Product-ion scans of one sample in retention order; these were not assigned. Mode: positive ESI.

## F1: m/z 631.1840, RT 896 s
[81.070,6]
[147.125,11]
[209.027,6]
[227.049,10]
[240.057,6]
[268.995,16]
[269.151,5]
[280.104,5]
[282.059,6]
[323.180,17]
[324.104,6]
[325.314,5]
[344.146,5]
[442.247,16]
[613.270,8]
[617.866,15]
[631.185,1000]

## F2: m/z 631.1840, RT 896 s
[81.077,7]
[145.129,8]
[148.081,7]
[163.154,9]
[171.998,13]
[210.040,9]
[252.283,10]
[271.005,12]
[281.058,11]
[284.208,26]
[292.103,7]
[323.187,78]
[331.246,9]
[355.078,7]
[357.067,11]
[368.720,8]
[375.318,9]
[389.218,8]
[404.166,10]
[431.055,10]
[431.230,8]
[442.236,12]
[450.501,9]
[461.290,9]
[485.263,11]
[581.355,8]
[586.529,8]
[631.184,1000]

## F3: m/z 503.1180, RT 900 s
[73.052,120]
[74.049,81]
[116.054,137]
[147.071,707]
[149.045,277]
[149.054,97]
[248.998,156]
[249.040,59]
[250.993,58]
[252.974,82]
[259.045,91]
[265.028,292]
[266.025,117]
[281.059,1000]
[282.062,267]
[283.052,173]
[295.033,53]
[299.072,124]
[300.075,51]
[326.976,562]
[327.974,129]
[328.964,79]
[328.982,125]
[350.030,63]
[400.013,183]
[400.997,54]
[460.235,68]
[461.258,86]

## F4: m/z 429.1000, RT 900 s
[73.050,393]
[83.093,149]
[91.055,107]
[95.090,90]
[106.076,134]
[131.034,127]
[135.088,75]
[135.119,75]
[143.000,187]
[144.873,87]
[147.070,1000]
[149.053,416]
[158.019,107]
[159.028,92]
[160.020,109]
[161.030,138]
[194.002,75]
[204.021,82]
[207.036,188]
[209.043,124]
[213.043,72]
[230.990,82]
[239.085,112]
[315.187,132]
[324.992,416]
[328.003,276]
[341.035,157]
[342.028,117]

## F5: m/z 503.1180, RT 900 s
[73.050,271]
[107.092,60]
[123.117,62]
[147.069,742]
[148.072,147]
[149.050,174]
[149.065,171]
[161.142,69]
[174.125,138]
[185.898,89]
[221.090,145]
[223.080,136]
[259.041,138]
[265.024,316]
[266.020,80]
[267.169,60]
[281.059,1000]
[282.064,298]
[283.035,89]
[299.071,98]
[300.078,89]
[325.008,80]
[326.967,127]
[327.009,122]
[327.975,116]
[328.264,73]
[328.990,145]
[462.179,136]

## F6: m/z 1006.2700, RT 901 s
[1004.261,41]
[1006.263,1000]

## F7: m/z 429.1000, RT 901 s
[73.049,283]
[82.074,88]
[95.086,96]
[108.095,73]
[116.978,67]
[123.090,73]
[147.069,1000]
[148.065,96]
[148.075,76]
[149.053,336]
[149.068,81]
[165.063,91]
[171.029,187]
[207.038,181]
[209.015,73]
[216.034,73]
[224.057,73]
[226.045,82]
[244.047,79]
[303.177,70]
[306.118,91]
[311.295,164]
[324.986,231]
[326.001,242]
[326.996,187]
[327.988,79]
[374.166,70]
[393.226,315]

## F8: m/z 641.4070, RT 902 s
[170.013,30]
[171.020,15]
[210.039,20]
[211.050,21]
[223.045,28]
[224.055,67]
[225.042,14]
[225.067,30]
[277.091,32]
[278.102,43]
[280.109,20]
[332.145,35]
[385.175,26]
[400.217,14]
[412.216,32]
[427.227,168]
[428.242,112]
[429.231,71]
[430.239,28]
[437.211,34]
[439.227,1000]
[440.235,347]
[441.228,349]
[442.236,61]
[473.215,606]
[474.222,190]
[475.216,302]
[476.218,52]

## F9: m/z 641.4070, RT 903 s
[170.015,30]
[199.055,15]
[210.036,21]
[223.044,51]
[224.056,55]
[225.073,20]
[226.056,16]
[277.089,32]
[278.100,51]
[279.101,25]
[292.118,13]
[331.130,14]
[332.152,30]
[385.179,25]
[412.216,35]
[427.227,144]
[428.240,142]
[429.231,51]
[430.237,22]
[437.209,27]
[439.227,1000]
[440.235,371]
[441.227,382]
[442.234,70]
[473.215,599]
[474.223,222]
[475.215,305]
[476.221,53]

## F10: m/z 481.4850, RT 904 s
[72.047,13]
[88.079,300]
[240.238,1000]
[241.243,127]
[242.254,311]
[243.257,33]
[252.241,16]

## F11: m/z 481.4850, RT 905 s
[72.048,15]
[88.079,293]
[212.243,17]
[240.239,1000]
[241.241,113]
[242.254,320]
[243.259,34]
[254.255,19]

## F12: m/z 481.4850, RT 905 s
[72.048,11]
[88.080,257]
[212.242,22]
[240.239,1000]
[241.241,145]
[242.254,328]
[243.261,48]
[252.240,26]
[451.475,13]

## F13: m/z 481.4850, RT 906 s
[70.070,11]
[88.079,245]
[212.245,14]
[240.239,1000]
[241.242,114]
[242.254,314]
[243.256,31]
[252.238,19]
[254.260,10]

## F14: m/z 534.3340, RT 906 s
[170.017,77]
[171.026,48]
[172.019,32]
[172.036,24]
[174.033,26]
[210.040,56]
[211.048,51]
[213.046,31]
[223.044,44]
[224.056,55]
[225.073,29]
[226.056,26]
[253.096,29]
[254.093,26]
[278.101,35]
[305.141,31]
[320.150,1000]
[321.152,141]
[322.149,340]
[323.151,37]
[330.134,47]
[332.151,907]
[333.155,150]
[334.150,294]
[335.154,48]
[366.139,325]
[367.144,69]
[368.136,136]

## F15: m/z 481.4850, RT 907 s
[88.079,256]
[89.082,16]
[212.243,24]
[240.239,1000]
[241.242,138]
[242.254,309]
[243.260,32]
[252.235,21]

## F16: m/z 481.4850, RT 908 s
[72.048,12]
[88.079,265]
[89.082,15]
[212.247,15]
[240.239,1000]
[241.244,120]
[242.254,352]
[243.256,44]
[252.240,20]

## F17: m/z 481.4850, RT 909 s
[88.079,317]
[212.245,19]
[240.239,1000]
[241.243,130]
[242.254,333]
[243.257,45]
[252.241,20]

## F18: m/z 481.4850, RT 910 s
[72.048,19]
[88.080,247]
[212.242,19]
[240.239,1000]
[241.243,130]
[242.255,303]
[243.256,32]
[252.242,20]

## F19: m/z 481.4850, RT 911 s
[72.048,14]
[88.079,269]
[89.082,20]
[212.244,13]
[224.243,11]
[226.257,13]
[240.239,1000]
[241.242,111]
[242.254,344]
[243.259,48]
[252.242,12]
[451.462,11]

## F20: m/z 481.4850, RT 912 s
[72.049,19]
[88.079,286]
[212.245,16]
[240.239,1000]
[241.243,99]
[242.254,330]
[243.257,56]
[252.239,35]
[254.255,12]

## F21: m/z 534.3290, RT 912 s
[157.010,26]
[170.017,75]
[171.023,33]
[172.033,50]
[198.039,20]
[199.053,21]
[210.039,33]
[211.048,42]
[222.042,20]
[223.048,57]
[224.057,47]
[225.075,28]
[252.089,46]
[253.096,40]
[254.097,35]
[278.102,27]
[305.138,35]
[320.151,534]
[321.153,73]
[322.149,171]
[330.137,56]
[332.151,1000]
[333.154,155]
[334.150,398]
[335.153,34]
[366.139,329]
[367.143,50]
[368.138,127]

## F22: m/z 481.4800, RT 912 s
[88.079,268]
[212.244,19]
[224.246,13]
[240.239,1000]
[241.243,100]
[242.254,321]
[243.258,34]
[252.238,21]
[254.254,11]

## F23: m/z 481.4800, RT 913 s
[72.048,16]
[88.079,299]
[89.082,13]
[212.244,26]
[224.243,11]
[240.239,1000]
[241.242,126]
[242.254,320]
[243.261,29]
[252.241,27]

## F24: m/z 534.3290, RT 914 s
[157.010,23]
[170.017,102]
[171.027,26]
[172.030,61]
[173.024,18]
[174.032,17]
[199.051,18]
[210.040,40]
[211.050,29]
[223.047,61]
[224.054,45]
[225.072,35]
[252.087,42]
[253.094,30]
[254.097,26]
[278.103,29]
[305.140,30]
[320.151,404]
[321.152,66]
[322.150,157]
[330.136,65]
[332.151,1000]
[333.154,162]
[334.150,393]
[335.152,40]
[366.139,323]
[367.144,67]
[368.137,131]

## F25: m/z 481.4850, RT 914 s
[72.047,25]
[88.079,251]
[212.245,18]
[240.239,1000]
[241.243,112]
[242.253,264]
[243.257,34]
[252.236,22]
[254.259,10]
[451.470,10]

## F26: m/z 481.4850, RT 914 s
[72.048,18]
[88.079,255]
[212.247,14]
[240.239,1000]
[241.243,113]
[242.255,285]
[243.259,49]
[252.239,16]
[253.250,10]
[254.249,16]

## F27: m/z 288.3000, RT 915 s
[62.063,48]
[70.064,286]
[88.079,1000]
[89.083,137]
[102.095,280]
[103.095,56]
[105.073,46]
[106.091,829]
[107.063,54]
[117.943,62]
[125.077,48]
[128.959,81]
[133.089,91]
[134.982,48]
[150.073,77]
[154.992,44]
[169.107,56]
[172.118,69]
[178.971,46]
[196.981,54]
[200.167,46]
[222.936,48]
[225.031,44]
[242.254,48]
[248.995,48]
[270.292,101]
[271.285,48]

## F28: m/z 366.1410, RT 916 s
[105.074,275]
[107.090,450]
[117.073,346]
[117.959,474]
[117.989,858]
[119.996,568]
[128.982,284]
[130.165,418]
[141.988,256]
[142.977,296]
[145.012,261]
[147.119,464]
[155.984,275]
[170.015,761]
[171.022,1000]
[172.015,569]
[172.040,299]
[173.023,621]
[181.014,299]
[195.027,270]
[213.060,365]
[222.047,407]
[223.049,370]
[224.051,303]
[225.084,346]
[313.331,299]
[330.130,280]
[332.148,919]

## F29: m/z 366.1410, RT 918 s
[95.087,363]
[102.950,284]
[105.075,306]
[106.075,389]
[107.088,424]
[108.085,393]
[115.958,258]
[130.162,336]
[154.997,319]
[157.015,313]
[170.019,662]
[171.021,459]
[173.022,266]
[185.045,458]
[197.058,245]
[224.053,458]
[227.060,320]
[252.083,463]
[254.082,520]
[256.274,917]
[264.991,432]
[280.100,245]
[312.333,533]
[322.142,869]
[324.333,288]
[332.147,1000]
[332.164,372]
[332.407,402]

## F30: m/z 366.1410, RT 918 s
[83.090,290]
[95.088,266]
[105.078,234]
[117.984,274]
[119.983,310]
[130.161,437]
[131.001,302]
[140.980,353]
[143.976,242]
[157.017,246]
[159.113,325]
[169.002,357]
[170.006,234]
[170.021,249]
[171.026,428]
[172.037,448]
[173.047,258]
[208.759,270]
[210.042,543]
[222.033,405]
[223.049,523]
[224.056,337]
[225.074,1000]
[226.046,333]
[251.087,234]
[254.110,373]
[278.095,322]
[332.151,509]

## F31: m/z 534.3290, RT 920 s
[157.007,17]
[170.017,77]
[171.020,40]
[172.024,53]
[198.040,17]
[210.039,22]
[223.045,45]
[224.058,51]
[225.045,15]
[225.074,26]
[252.087,47]
[253.094,43]
[254.096,43]
[255.095,17]
[278.102,32]
[290.105,22]
[305.138,28]
[320.150,128]
[321.159,21]
[322.149,40]
[330.136,62]
[332.151,1000]
[333.155,173]
[334.150,354]
[335.150,36]
[366.141,244]
[367.143,34]
[368.136,110]

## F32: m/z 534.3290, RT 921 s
[170.017,77]
[171.020,39]
[172.015,16]
[172.033,35]
[199.051,18]
[210.039,24]
[223.046,37]
[224.054,43]
[225.076,28]
[252.086,53]
[253.094,34]
[254.081,16]
[254.102,20]
[255.096,16]
[278.102,27]
[305.139,36]
[320.149,91]
[321.154,22]
[322.152,33]
[330.135,51]
[332.150,1000]
[333.153,157]
[334.150,371]
[335.153,29]
[366.139,229]
[367.141,42]
[368.139,108]
[369.140,19]

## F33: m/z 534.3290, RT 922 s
[107.089,16]
[170.017,85]
[172.033,33]
[198.039,22]
[199.049,16]
[210.039,16]
[222.042,22]
[223.046,50]
[224.054,46]
[225.073,35]
[252.086,49]
[253.095,36]
[254.100,31]
[255.095,17]
[278.104,26]
[280.102,20]
[305.140,31]
[320.151,92]
[321.151,14]
[322.148,26]
[330.135,65]
[332.150,1000]
[333.154,176]
[334.150,375]
[335.152,41]
[366.139,219]
[367.142,42]
[368.139,91]

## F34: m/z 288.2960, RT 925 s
[57.076,107]
[70.062,161]
[70.070,300]
[71.089,125]
[72.094,45]
[85.102,168]
[86.107,68]
[88.080,1000]
[93.043,80]
[102.094,144]
[105.088,51]
[106.090,488]
[107.064,70]
[107.091,60]
[135.038,105]
[146.940,53]
[150.065,51]
[155.066,66]
[157.005,49]
[173.116,49]
[194.962,107]
[220.083,57]
[248.993,271]
[250.978,53]
[252.960,53]
[269.209,115]
[270.281,164]
[271.299,131]

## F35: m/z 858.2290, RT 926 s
[655.414,10]
[856.226,40]
[858.220,1000]

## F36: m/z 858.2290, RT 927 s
[689.408,18]
[690.404,10]
[691.407,20]
[856.215,38]
[858.220,1000]

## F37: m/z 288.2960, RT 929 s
[57.077,42]
[59.939,42]
[70.068,248]
[88.080,1000]
[88.936,49]
[89.083,51]
[91.057,49]
[106.089,766]
[107.094,45]
[134.992,67]
[151.128,60]
[153.872,55]
[156.993,51]
[177.094,64]
[202.170,71]
[220.831,115]
[222.936,64]
[226.160,58]
[244.266,60]
[245.278,45]
[249.001,45]
[249.242,64]
[250.967,51]
[256.900,40]
[270.288,382]
[288.297,340]

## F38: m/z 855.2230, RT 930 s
[541.377,9]
[566.165,5]
[567.158,6]
[635.216,7]
[655.411,6]
[689.402,7]
[825.394,16]
[839.411,15]
[839.469,6]
[840.416,33]
[841.409,15]
[842.421,11]
[853.672,6]
[855.223,1000]

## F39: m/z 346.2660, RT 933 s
[108.005,11]
[109.014,37]
[117.062,11]
[136.027,25]
[148.028,39]
[149.034,480]
[150.040,80]
[151.031,25]
[151.044,7]
[162.042,247]
[163.047,35]
[164.038,12]
[176.057,11]
[204.088,10]
[346.264,1000]

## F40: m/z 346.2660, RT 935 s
[109.015,33]
[117.062,11]
[136.025,21]
[148.025,30]
[149.034,439]
[150.040,74]
[151.028,9]
[162.042,254]
[163.048,29]
[164.037,10]
[176.057,10]
[204.091,12]
[205.097,6]
[218.101,8]
[246.145,5]
[346.264,1000]

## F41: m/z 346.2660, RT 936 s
[109.015,28]
[117.062,21]
[124.026,8]
[136.026,26]
[148.025,31]
[149.034,444]
[150.039,90]
[151.042,8]
[162.042,255]
[163.048,27]
[164.035,15]
[176.057,13]
[204.090,8]
[232.123,9]
[346.264,1000]

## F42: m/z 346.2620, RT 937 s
[108.010,6]
[109.016,38]
[110.018,6]
[117.061,21]
[136.026,28]
[144.995,6]
[148.025,22]
[149.034,413]
[150.040,106]
[151.025,9]
[162.041,201]
[163.046,31]
[164.039,11]
[176.058,21]
[210.017,9]
[218.110,10]
[246.136,8]
[268.073,8]
[346.265,1000]

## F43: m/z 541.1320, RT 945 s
[67.055,5]
[532.760,5]
[541.132,1000]

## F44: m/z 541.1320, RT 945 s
[541.132,1000]

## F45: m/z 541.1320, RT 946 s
[541.132,1000]

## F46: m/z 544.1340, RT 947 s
[543.131,1000]
[543.403,6]
[544.131,646]

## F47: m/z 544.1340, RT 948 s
[543.131,1000]
[543.199,9]
[544.131,597]

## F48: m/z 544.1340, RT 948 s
[543.131,1000]
[544.131,592]

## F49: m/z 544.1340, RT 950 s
[543.130,1000]
[544.132,583]

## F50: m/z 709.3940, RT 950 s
[81.077,701]
[93.075,389]
[95.091,364]
[130.163,377]
[136.064,506]
[144.106,740]
[147.071,351]
[176.113,428]
[183.024,403]
[215.064,636]
[259.257,675]
[262.076,351]
[272.234,389]
[331.126,636]
[337.186,480]
[347.130,351]
[415.137,416]
[471.294,649]
[473.257,351]
[482.289,610]
[510.302,389]
[540.193,1000]
[577.249,389]
[617.619,351]
[643.418,389]
[644.418,389]
[675.479,662]
[695.442,467]

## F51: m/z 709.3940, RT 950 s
[140.140,454]
[146.004,463]
[152.003,315]
[190.065,306]
[201.052,241]
[201.171,343]
[202.068,241]
[242.997,306]
[254.065,417]
[270.133,269]
[308.145,269]
[375.137,306]
[397.185,278]
[397.234,611]
[440.392,269]
[453.346,306]
[471.319,694]
[480.279,259]
[483.508,324]
[500.416,593]
[544.284,417]
[561.364,380]
[589.421,259]
[604.526,1000]
[618.335,241]
[623.425,509]
[672.454,250]
[698.000,343]

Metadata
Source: Bacillus velezensis and Burkholderia glumae
Mass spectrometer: Xevo G2 Q-Tof
Preparation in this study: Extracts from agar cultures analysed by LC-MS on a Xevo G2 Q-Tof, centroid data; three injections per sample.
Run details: treatment: co-culture with B. glumae; setting: interaction zone
Study: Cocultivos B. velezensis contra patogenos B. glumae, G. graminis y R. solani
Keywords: coculture
